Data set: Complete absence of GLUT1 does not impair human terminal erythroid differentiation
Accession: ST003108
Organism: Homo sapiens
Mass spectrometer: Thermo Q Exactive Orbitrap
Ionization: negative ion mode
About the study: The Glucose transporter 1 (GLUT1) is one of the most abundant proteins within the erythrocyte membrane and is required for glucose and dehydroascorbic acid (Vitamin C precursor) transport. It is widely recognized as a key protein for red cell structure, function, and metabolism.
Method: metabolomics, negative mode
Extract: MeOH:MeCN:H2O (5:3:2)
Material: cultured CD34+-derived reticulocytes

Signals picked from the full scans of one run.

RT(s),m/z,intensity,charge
47,236.9218,3.3e3,-
47,238.9371,3.2e3,-
47,210.9174,3.2e3,-
47,334.8592,1.8e4,-
47,308.8558,8.5e3,-
47,594.7880,7.1e3,-
47,376.8431,7.0e3,-
47,138.0547,6.7e3,-
47,180.0656,6.3e3,-
47,526.8001,6.2e3,-
47,460.8054,5.6e3,-
47,660.7592,5.3e3,-
47,456.8558,4.7e3,-
47,191.0188,4.7e3,-
47,242.8843,4.5e3,-
47,392.8177,4.4e3,-
47,410.8910,4.0e3,-
47,508.8682,3.8e3,-
47,326.9297,3.6e3,-
47,352.8484,3.5e3,-
47,336.8571,3.5e3,-
47,478.8783,2.9e3,-
48,128.9791,9.0e3,-
48,442.8388,7.4e3,-
48,426.8649,7.3e3,-
48,510.8261,7.3e3,-
48,342.9036,6.7e3,-
48,472.8304,5.0e3,-
48,276.9082,4.3e3,-
48,476.7788,3.8e3,-
48,446.8271,3.1e3,-
48,560.7399,2.9e3,-
48,416.8364,2.9e3,-
48,318.8850,3.1e4,-
48,316.9269,1.1e4,-
48,374.8515,8.1e3,-
48,198.0738,6.6e3,-
48,416.8621,5.8e3,-
48,592.7716,4.3e3,-
48,440.8807,3.9e3,-
